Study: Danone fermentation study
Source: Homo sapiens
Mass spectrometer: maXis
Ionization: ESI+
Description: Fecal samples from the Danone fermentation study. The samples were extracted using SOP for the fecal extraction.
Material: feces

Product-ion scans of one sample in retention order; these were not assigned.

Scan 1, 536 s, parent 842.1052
Ion m/z = 99.082; 115.075; 117.090; 175.132; 186.127; 233.177; 273.187; 302.206; 302.720; 313.197; 337.107; 389.248; 447.289; 505.337; 563.375; 603.414; 621.415; 679.462; 737.497; 738.499; 833.599; 834.091; 834.596; 839.241; 839.633; 839.917; 840.124; 842.104
relative abundance = 7; 12; 18; 13; 7; 7; 16; 10; 7; 8; 7; 14; 12; 18; 16; 7; 18; 14; 11; 7; 7; 9; 8; 7; 13; 7; 11; 100

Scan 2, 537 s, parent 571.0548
Ion m/z = 81.030; 117.089; 175.134; 186.126; 233.076; 244.162; 248.163; 267.171; 283.283; 311.307; 337.110; 371.239; 415.275; 438.784; 447.280; 487.301; 537.598; 556.066; 563.388; 567.577; 568.577; 569.454; 571.056
relative abundance = 8; 9; 4; 5; 4; 11; 6; 4; 5; 5; 5; 4; 3; 3; 4; 3; 3; 3; 3; 3; 9; 5; 100

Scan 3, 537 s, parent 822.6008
Ion m/z = 87.042; 99.080; 101.096; 108.086; 115.074; 117.092; 137.106; 157.123; 166.128; 175.132; 176.136; 195.152; 204.156; 231.160; 233.174; 234.182; 262.197; 291.217; 291.720; 349.260; 407.298; 409.262; 467.307; 542.418; 621.424; 737.487; 820.577; 820.924
relative abundance = 20; 27; 14; 24; 27; 100; 14; 32; 24; 79; 11; 12; 32; 10; 90; 10; 28; 36; 10; 13; 13; 10; 10; 16; 10; 12; 19; 18

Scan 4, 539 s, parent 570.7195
Ion m/z = 81.031; 101.049; 117.090; 175.136; 186.123; 244.165; 247.834; 248.164; 248.256; 271.734; 282.285; 283.258; 283.284; 284.287; 310.316; 311.314; 312.318; 328.342; 329.349; 331.212; 380.238; 389.248; 447.288; 505.342; 567.560; 568.567; 569.055; 570.718
relative abundance = 8; 2; 5; 4; 3; 8; 3; 4; 2; 2; 9; 3; 10; 10; 4; 9; 7; 4; 3; 2; 3; 4; 6; 3; 8; 5; 5; 100

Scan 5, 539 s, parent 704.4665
Ion m/z = 99.081; 101.093; 117.092; 157.125; 206.135; 207.142; 235.161; 243.093; 264.177; 265.192; 291.227; 337.098; 353.230; 365.134; 366.136; 411.367; 417.218; 418.233; 429.286; 681.467; 682.973; 699.628; 700.993; 701.503; 701.544; 701.989; 702.496; 704.473
relative abundance = 10; 7; 7; 9; 6; 6; 6; 4; 6; 5; 4; 9; 5; 100; 16; 4; 5; 5; 6; 11; 5; 4; 5; 6; 5; 32; 22; 92

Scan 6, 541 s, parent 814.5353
Ion m/z = 81.032; 87.046; 88.049; 117.092; 157.103; 175.135; 203.123; 229.142; 233.171; 244.175; 258.162; 337.105; 344.901; 438.288; 447.291; 496.333; 545.359; 670.468; 737.503; 791.521; 792.032; 792.539; 795.528; 811.587; 811.970; 812.057; 812.557; 814.538
relative abundance = 4; 20; 3; 10; 7; 4; 3; 4; 4; 3; 4; 5; 3; 4; 5; 4; 3; 3; 4; 4; 5; 5; 3; 4; 4; 35; 26; 100

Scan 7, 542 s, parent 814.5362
Ion m/z = 81.030; 87.044; 99.078; 115.076; 117.090; 145.085; 157.120; 186.123; 200.122; 203.128; 215.141; 229.138; 233.176; 258.171; 261.169; 287.188; 305.878; 475.288; 505.342; 583.392; 708.457; 791.529; 792.030; 792.540; 811.609; 812.058; 812.563; 814.537
relative abundance = 4; 17; 4; 3; 8; 3; 4; 3; 3; 3; 3; 3; 4; 3; 3; 4; 2; 2; 3; 3; 3; 9; 4; 5; 3; 29; 34; 100

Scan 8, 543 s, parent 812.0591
Ion m/z = 87.045; 99.082; 101.097; 117.089; 157.122; 169.084; 175.134; 183.063; 203.128; 229.141; 233.176; 253.840; 287.195; 313.201; 316.204; 337.107; 345.228; 525.856; 563.372; 587.560; 728.493; 762.519; 791.533; 792.029; 792.535; 809.583; 810.093; 812.060
relative abundance = 79; 6; 10; 10; 13; 6; 7; 7; 11; 9; 10; 6; 8; 7; 9; 7; 9; 8; 7; 8; 7; 12; 32; 27; 13; 30; 12; 100

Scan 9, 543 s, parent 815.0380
Ion m/z = 81.031; 87.044; 99.082; 117.089; 139.073; 145.083; 203.130; 229.140; 258.163; 273.182; 337.104; 399.241; 409.763; 438.285; 533.333; 591.358; 612.423; 763.016; 791.525; 792.038; 792.539; 793.045; 793.546; 795.554; 812.060; 812.558; 813.066; 815.037
relative abundance = 3; 13; 2; 3; 2; 2; 2; 2; 3; 2; 4; 2; 2; 4; 3; 2; 2; 4; 7; 9; 3; 2; 2; 3; 38; 31; 15; 100

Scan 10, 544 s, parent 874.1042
Ion m/z = 81.030; 117.089; 175.135; 207.122; 215.141; 233.170; 244.164; 273.181; 286.866; 337.105; 389.251; 447.304; 559.548; 563.379; 621.423; 679.459; 738.515; 786.563; 793.524; 822.233; 869.663; 870.151; 870.597; 871.128; 871.634; 872.132; 872.590; 874.108
relative abundance = 3; 6; 3; 3; 3; 6; 3; 4; 5; 4; 3; 5; 4; 6; 3; 3; 3; 3; 3; 3; 3; 3; 4; 21; 16; 11; 11; 100

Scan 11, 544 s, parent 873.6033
Ion m/z = 99.082; 101.075; 101.096; 117.088; 157.124; 175.132; 215.142; 233.167; 302.209; 337.104; 365.138; 389.255; 503.323; 505.332; 533.248; 593.279; 757.513; 785.537; 822.579; 854.589; 862.601; 863.611; 864.127; 870.097; 870.608; 871.129; 871.630; 873.602
relative abundance = 2; 2; 3; 4; 2; 3; 2; 2; 3; 5; 2; 2; 2; 2; 2; 2; 1; 1; 3; 1; 1; 1; 1; 2; 6; 17; 26; 100

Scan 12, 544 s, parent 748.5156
Ion m/z = 99.084; 101.094; 115.075; 117.094; 157.121; 175.134; 176.133; 186.129; 195.149; 214.124; 233.177; 264.188; 291.219; 317.898; 447.296; 663.805; 680.472; 728.350; 737.516; 744.845; 745.190; 745.476; 745.525; 746.039; 746.496; 746.552; 746.852; 748.513
relative abundance = 5; 5; 5; 7; 11; 9; 4; 8; 4; 5; 9; 5; 7; 5; 5; 5; 6; 5; 6; 17; 13; 5; 15; 20; 9; 17; 7; 100

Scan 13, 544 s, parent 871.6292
Ion m/z = 99.080; 101.094; 117.088; 157.112; 175.132; 233.175; 234.182; 313.195; 337.103; 365.135; 389.250; 429.281; 505.328; 563.366; 564.377; 593.278; 621.424; 679.461; 680.443; 737.497; 795.551; 862.612; 863.096; 868.573; 869.137; 869.502; 869.618; 871.623
relative abundance = 10; 11; 41; 10; 25; 15; 11; 13; 12; 12; 21; 11; 12; 21; 10; 13; 11; 11; 10; 14; 13; 13; 13; 10; 11; 12; 26; 100

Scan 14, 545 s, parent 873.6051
Ion m/z = 117.092; 157.098; 175.130; 186.124; 215.147; 233.174; 235.156; 244.164; 255.155; 273.186; 291.217; 366.137; 389.247; 559.515; 593.277; 621.424; 622.435; 679.466; 737.499; 786.514; 869.147; 869.645; 870.113; 870.626; 871.124; 871.510; 871.628; 873.604
relative abundance = 6; 1; 1; 2; 1; 2; 1; 1; 1; 2; 2; 2; 1; 2; 2; 1; 2; 2; 1; 1; 1; 1; 2; 2; 22; 2; 23; 100

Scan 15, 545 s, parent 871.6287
Ion m/z = 81.029; 87.042; 99.081; 117.091; 157.121; 175.132; 233.176; 235.158; 244.167; 271.212; 302.209; 365.140; 389.254; 447.296; 505.332; 559.514; 563.383; 593.279; 621.419; 679.469; 737.503; 795.539; 853.588; 864.122; 868.651; 869.153; 870.114; 871.623
relative abundance = 11; 10; 19; 42; 13; 26; 12; 8; 11; 9; 10; 9; 14; 8; 16; 7; 17; 15; 13; 12; 12; 11; 11; 8; 15; 20; 22; 100

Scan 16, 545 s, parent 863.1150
Ion m/z = 87.045; 99.081; 101.094; 115.074; 117.091; 118.096; 145.122; 159.140; 175.132; 176.134; 186.125; 215.146; 233.177; 244.164; 272.178; 273.186; 291.218; 302.214; 302.712; 389.256; 447.302; 505.353; 506.337; 563.380; 621.420; 679.464; 735.477; 737.492
relative abundance = 24; 31; 17; 16; 100; 12; 19; 14; 77; 21; 48; 23; 49; 37; 13; 20; 48; 18; 16; 20; 22; 13; 16; 25; 27; 20; 14; 16

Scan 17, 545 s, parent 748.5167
Ion m/z = 81.032; 87.045; 99.082; 101.094; 117.091; 157.120; 175.135; 186.121; 190.135; 203.132; 204.152; 215.162; 233.179; 251.175; 264.182; 293.199; 302.208; 505.322; 669.435; 679.471; 727.980; 744.848; 745.177; 745.514; 745.846; 746.035; 746.545; 748.512
relative abundance = 6; 5; 9; 5; 11; 8; 9; 3; 3; 5; 4; 8; 5; 4; 10; 5; 3; 6; 4; 4; 4; 25; 14; 20; 10; 9; 21; 100

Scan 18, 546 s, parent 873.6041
Ion m/z = 87.045; 117.091; 159.141; 175.131; 186.121; 215.147; 233.175; 273.189; 291.218; 313.198; 337.104; 389.262; 447.303; 505.338; 533.251; 621.400; 679.463; 735.490; 737.504; 795.541; 853.585; 862.627; 863.102; 870.114; 870.627; 871.125; 871.628; 873.604
relative abundance = 1; 4; 1; 3; 1; 3; 2; 1; 1; 2; 1; 1; 2; 2; 2; 1; 1; 1; 1; 2; 1; 1; 1; 1; 3; 21; 24; 100

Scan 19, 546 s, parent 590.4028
Ion m/z = 117.088; 175.134; 215.146; 247.832; 310.305; 505.331; 587.449; 587.550; 588.396; 588.551; 588.880; 590.399
relative abundance = 4; 4; 4; 2; 5; 2; 4; 100; 3; 54; 3; 29

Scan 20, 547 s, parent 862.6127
Ion m/z = 99.081; 101.096; 115.075; 117.090; 157.121; 175.132; 186.125; 215.145; 233.176; 244.165; 273.186; 291.221; 302.207; 302.708; 331.232; 331.729; 349.259; 360.252; 389.256; 447.298; 505.340; 563.375; 564.383; 621.424; 679.463; 737.497; 795.545; 859.579
relative abundance = 26; 24; 20; 100; 23; 65; 35; 41; 40; 60; 45; 18; 32; 20; 18; 13; 12; 13; 19; 29; 18; 18; 14; 14; 17; 16; 15; 13

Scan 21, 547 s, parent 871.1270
Ion m/z = 81.033; 87.044; 115.075; 117.091; 159.137; 175.132; 186.124; 233.174; 273.185; 302.211; 331.230; 389.244; 447.296; 505.334; 506.343; 561.368; 563.377; 621.421; 679.458; 737.503; 738.493; 795.536; 796.549; 853.583; 854.586; 868.640; 869.165; 871.129
relative abundance = 9; 7; 7; 19; 8; 16; 11; 8; 6; 11; 6; 7; 15; 17; 8; 6; 20; 18; 12; 15; 6; 12; 9; 10; 6; 6; 18; 100

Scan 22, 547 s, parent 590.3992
Ion m/z = 81.031; 117.091; 233.172; 310.309; 389.247; 467.806; 505.339; 587.454; 587.549; 588.378; 588.554; 590.400
relative abundance = 3; 4; 2; 4; 3; 2; 4; 3; 100; 2; 44; 65

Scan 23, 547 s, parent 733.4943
Ion m/z = 81.033; 87.044; 99.083; 101.095; 117.090; 137.104; 157.122; 215.168; 233.174; 235.155; 261.104; 264.180; 273.186; 284.698; 307.216; 322.229; 337.098; 467.323; 488.321; 528.386; 682.396; 689.458; 710.988; 729.498; 730.500; 731.015; 731.515; 733.492
relative abundance = 6; 5; 5; 4; 4; 5; 13; 6; 12; 4; 7; 4; 3; 3; 3; 4; 3; 3; 3; 4; 3; 5; 5; 5; 6; 21; 14; 100

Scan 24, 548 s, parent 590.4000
Ion m/z = 81.030; 186.127; 215.143; 267.179; 273.188; 286.862; 310.307; 325.218; 333.213; 337.115; 389.252; 409.258; 447.293; 505.330; 524.345; 587.439; 587.548; 588.390; 588.551; 590.400
relative abundance = 2; 6; 4; 5; 3; 2; 7; 2; 2; 3; 3; 2; 4; 4; 2; 3; 100; 4; 60; 91

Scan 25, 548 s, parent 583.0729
Ion m/z = 81.031; 101.096; 115.078; 117.090; 157.106; 175.134; 186.121; 214.132; 215.144; 233.172; 247.160; 267.180; 282.279; 302.201; 310.317; 365.143; 380.245; 410.276; 438.292; 447.289; 487.858; 505.329; 516.323; 554.374; 563.387; 566.399; 579.885; 580.542
relative abundance = 36; 26; 23; 100; 28; 52; 90; 28; 23; 35; 24; 32; 25; 23; 22; 26; 38; 26; 26; 39; 24; 39; 26; 26; 48; 22; 23; 36

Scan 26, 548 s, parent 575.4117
Ion m/z = 81.031; 87.046; 99.077; 101.095; 108.085; 115.079; 117.093; 137.109; 157.145; 166.126; 175.128; 176.138; 186.122; 195.150; 195.806; 215.151; 233.173; 235.161; 244.174; 251.189; 261.110; 337.101; 389.254; 429.283; 447.288; 573.355; 573.424; 575.414
relative abundance = 46; 45; 21; 20; 29; 35; 100; 34; 13; 45; 30; 23; 28; 28; 21; 24; 43; 22; 17; 15; 15; 22; 23; 14; 39; 25; 15; 55

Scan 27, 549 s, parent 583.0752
Ion m/z = 81.031; 87.043; 117.092; 175.133; 186.126; 215.149; 233.176; 244.164; 247.830; 248.111; 267.175; 273.195; 286.867; 291.210; 313.200; 324.287; 351.226; 371.245; 380.250; 389.253; 438.295; 445.278; 447.290; 487.337; 505.339; 554.890; 563.366; 581.531
relative abundance = 88; 41; 100; 50; 28; 31; 52; 64; 69; 31; 28; 64; 43; 29; 57; 64; 66; 34; 58; 77; 37; 31; 88; 33; 50; 28; 61; 30

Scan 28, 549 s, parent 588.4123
Ion m/z = 87.044; 99.081; 117.091; 157.106; 186.126; 215.143; 228.818; 229.159; 247.832; 264.178; 273.182; 273.698; 325.225; 351.228; 389.262; 390.253; 409.265; 447.294; 487.276; 496.821; 505.325; 545.373; 563.385; 585.455
relative abundance = 45; 92; 100; 70; 95; 52; 40; 44; 70; 52; 52; 41; 93; 37; 58; 40; 85; 34; 37; 40; 45; 34; 44; 76

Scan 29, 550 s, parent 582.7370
Ion m/z = 81.030; 87.042; 117.091; 215.144; 228.821; 233.178; 244.162; 247.829; 248.171; 282.281; 302.211; 324.286; 331.209; 337.104; 340.233; 380.244; 389.250; 390.255; 408.258; 409.261; 438.288; 445.276; 447.291; 467.298; 467.816; 505.334; 561.363; 563.379
relative abundance = 54; 19; 100; 95; 28; 37; 23; 48; 24; 29; 19; 32; 25; 19; 22; 42; 50; 21; 23; 25; 30; 23; 53; 23; 27; 26; 29; 43

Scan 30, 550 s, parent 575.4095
Ion m/z = 81.031; 87.043; 99.080; 101.100; 108.086; 115.075; 117.092; 137.107; 166.135; 173.119; 175.133; 186.125; 195.149; 195.799; 215.146; 224.170; 233.172; 259.855; 274.193; 337.100; 365.127; 371.245; 389.243; 447.297; 505.334; 573.357; 573.408; 575.418
relative abundance = 35; 49; 25; 35; 100; 41; 92; 47; 27; 19; 70; 29; 21; 24; 53; 20; 61; 26; 21; 24; 20; 19; 18; 27; 26; 35; 21; 50
